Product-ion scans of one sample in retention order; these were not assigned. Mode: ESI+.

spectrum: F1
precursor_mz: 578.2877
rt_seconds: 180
mzs: [514.282, 268.131, 240.130, 229.155, 203.099, 185.091, 171.073, 155.080, 148.065, 129.102]
intensities: [20, 24, 20, 100, 19, 32, 21, 30, 20, 28]

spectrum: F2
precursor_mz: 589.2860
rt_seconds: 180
mzs: [459.180, 416.194, 294.150, 254.126, 215.104, 212.096, 187.107, 171.074, 169.096, 129.097]
intensities: [14, 9, 16, 14, 33, 16, 100, 17, 10, 17]

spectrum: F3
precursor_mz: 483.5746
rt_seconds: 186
mzs: [442.242, 272.131, 240.132, 217.118, 201.120, 199.069, 175.086, 148.058, 129.100, 102.052]
intensities: [22, 32, 31, 100, 24, 32, 36, 45, 48, 28]

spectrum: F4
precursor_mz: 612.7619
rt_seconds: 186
mzs: [443.230, 442.228, 367.197, 272.162, 268.132, 229.147, 229.119, 217.117, 173.125, 148.056]
intensities: [25, 100, 26, 17, 10, 11, 10, 11, 13, 10]

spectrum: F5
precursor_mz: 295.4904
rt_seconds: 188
mzs: [227.063, 187.107, 181.057, 176.116, 129.103, 120.079, 110.069, 86.094, 84.078, 84.044]
intensities: [9, 48, 12, 33, 26, 36, 100, 9, 23, 14]

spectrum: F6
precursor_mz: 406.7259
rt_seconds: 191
mzs: [312.193, 231.108, 217.118, 211.143, 203.119, 199.102, 186.084, 183.147, 171.109, 158.090]
intensities: [26, 16, 100, 26, 44, 16, 23, 72, 15, 26]

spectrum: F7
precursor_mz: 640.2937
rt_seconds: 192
mzs: [586.276, 585.254, 525.259, 496.753, 473.240, 472.236, 455.222, 357.172, 318.126, 226.115]
intensities: [14, 50, 13, 13, 31, 100, 12, 13, 14, 28]

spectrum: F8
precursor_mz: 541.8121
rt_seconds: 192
mzs: [530.288, 279.086, 263.135, 245.124, 244.126, 227.102, 216.098, 147.074, 129.101, 120.082]
intensities: [4, 33, 8, 8, 100, 7, 8, 17, 5, 4]

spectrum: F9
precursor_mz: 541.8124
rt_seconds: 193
mzs: [512.284, 314.169, 279.087, 263.135, 245.127, 244.127, 227.103, 216.095, 204.044, 147.073]
intensities: [7, 5, 17, 5, 11, 100, 7, 6, 5, 11]

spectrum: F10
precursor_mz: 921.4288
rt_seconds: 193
mzs: [921.435, 592.276, 591.274, 575.245, 429.196, 411.184, 410.206, 332.156, 331.160, 136.072]
intensities: [55, 23, 40, 19, 19, 22, 16, 19, 100, 19]

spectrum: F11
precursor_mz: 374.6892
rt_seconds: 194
mzs: [245.163, 244.165, 233.091, 226.152, 217.135, 185.090, 167.077, 147.112, 136.075, 120.080]
intensities: [21, 100, 20, 26, 19, 52, 51, 34, 35, 26]

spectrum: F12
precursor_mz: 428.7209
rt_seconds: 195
mzs: [397.211, 284.119, 283.141, 215.134, 186.122, 148.056, 136.075, 130.046, 120.077, 116.067]
intensities: [25, 100, 50, 50, 71, 46, 87, 30, 77, 46]

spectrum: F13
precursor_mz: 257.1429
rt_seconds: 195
mzs: [235.114, 195.103, 190.132, 188.143, 166.088, 120.078, 110.067, 103.052, 93.040, 86.097]
intensities: [13, 8, 8, 8, 6, 21, 100, 14, 13, 15]

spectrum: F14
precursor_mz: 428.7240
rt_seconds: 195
mzs: [285.128, 284.125, 283.139, 215.138, 186.120, 148.059, 141.102, 136.073, 120.081, 116.068]
intensities: [22, 100, 31, 34, 70, 32, 26, 73, 29, 16]

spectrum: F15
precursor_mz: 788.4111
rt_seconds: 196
mzs: [788.409, 675.318, 647.275, 581.282, 457.240, 261.115, 244.118, 230.108, 229.167, 155.077]
intensities: [100, 8, 7, 8, 9, 7, 9, 8, 8, 9]

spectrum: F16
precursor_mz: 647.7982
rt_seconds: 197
mzs: [440.252, 256.095, 244.132, 230.160, 229.156]
intensities: [8, 4, 22, 11, 100]

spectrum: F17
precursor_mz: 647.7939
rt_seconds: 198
mzs: [440.249, 409.281, 310.208, 244.127, 230.156, 229.153]
intensities: [15, 6, 6, 40, 9, 100]

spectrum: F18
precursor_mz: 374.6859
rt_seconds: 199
mzs: [245.165, 244.163, 233.095, 226.153, 217.132, 185.093, 167.080, 147.112, 130.085, 129.102]
intensities: [12, 100, 19, 15, 45, 44, 65, 32, 11, 14]

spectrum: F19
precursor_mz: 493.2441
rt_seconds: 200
mzs: [437.242, 324.153, 315.165, 279.133, 264.141, 263.137, 219.132, 201.124, 189.088, 171.077]
intensities: [10, 26, 10, 10, 23, 100, 17, 17, 21, 10]

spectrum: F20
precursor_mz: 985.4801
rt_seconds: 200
mzs: [985.471, 850.392, 771.403, 770.398, 769.417, 653.307, 635.305, 522.211, 437.238, 324.155]
intensities: [100, 9, 11, 33, 51, 19, 7, 13, 12, 9]

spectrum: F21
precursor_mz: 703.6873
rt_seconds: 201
mzs: [428.218, 258.105, 243.107, 241.085, 229.161, 217.113, 215.136, 213.109, 203.140, 86.093]
intensities: [35, 12, 21, 12, 13, 17, 16, 12, 100, 16]

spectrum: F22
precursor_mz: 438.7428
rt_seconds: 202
mzs: [391.231, 292.161, 261.137, 256.164, 227.139, 226.114, 169.130, 148.057, 136.073, 129.100]
intensities: [61, 38, 32, 21, 19, 100, 23, 71, 50, 59]

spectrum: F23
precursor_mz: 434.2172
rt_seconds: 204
mzs: [355.150, 264.137, 263.134, 226.111, 217.127, 129.100, 120.079, 110.069, 84.078, 84.043]
intensities: [11, 8, 100, 17, 8, 29, 10, 47, 11, 7]

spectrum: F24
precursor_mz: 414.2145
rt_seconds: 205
mzs: [331.152, 313.158, 267.138, 263.145, 244.119, 197.125, 130.101, 129.099, 121.079, 120.076]
intensities: [9, 9, 9, 12, 21, 8, 10, 35, 9, 100]

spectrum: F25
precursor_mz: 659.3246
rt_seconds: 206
mzs: [659.324, 490.227, 489.225, 489.206, 415.224, 387.227, 246.115, 245.110, 244.122, 219.131]
intensities: [28, 13, 30, 32, 24, 14, 17, 100, 26, 12]

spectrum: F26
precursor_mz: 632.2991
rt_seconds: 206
mzs: [372.166, 354.160, 259.083, 244.132, 243.129, 241.077, 225.118, 215.135, 197.123, 132.099]
intensities: [38, 49, 38, 31, 100, 32, 27, 64, 66, 19]

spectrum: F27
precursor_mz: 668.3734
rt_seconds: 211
mzs: [441.228, 440.232, 343.205, 309.132, 230.167, 230.144, 229.223, 229.148, 212.101, 201.114]
intensities: [9, 30, 8, 9, 10, 10, 11, 100, 55, 13]

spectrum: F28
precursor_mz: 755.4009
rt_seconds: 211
mzs: [472.253, 441.269, 440.250, 356.140, 355.165, 263.139, 230.153, 229.154, 226.112, 212.103]
intensities: [12, 20, 59, 13, 17, 11, 22, 77, 20, 100]

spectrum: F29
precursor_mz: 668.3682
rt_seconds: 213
mzs: [441.247, 440.245, 343.201, 326.166, 230.153, 229.152, 213.102, 212.101, 201.120, 184.105]
intensities: [8, 32, 7, 6, 11, 100, 7, 63, 8, 12]

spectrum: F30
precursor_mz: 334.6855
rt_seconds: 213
mzs: [229.158, 229.139, 212.092, 202.130, 202.113, 201.131, 184.121, 167.088, 156.102, 125.072]
intensities: [40, 57, 42, 26, 23, 100, 38, 39, 43, 26]

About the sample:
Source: Mus musculus
Acquired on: maXis
Preparation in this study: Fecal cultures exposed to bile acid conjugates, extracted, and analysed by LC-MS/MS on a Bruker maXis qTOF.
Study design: Fecal cultures were incubated with microbially conjugated bile acids (amino acid conjugates of Gly, Ile, Leu, Phe, Tyr) at three concentrations. Blanks, extraction blanks, no-sample wells and unexposed fecal samples serve as controls.
Treatment: Ile-conjugated bile acid
Dose: 25 uM
Material: fecal culture
Method: LC-MS maXis
Title: Fecul Cultures with Microbially Conjugated Bile Acids
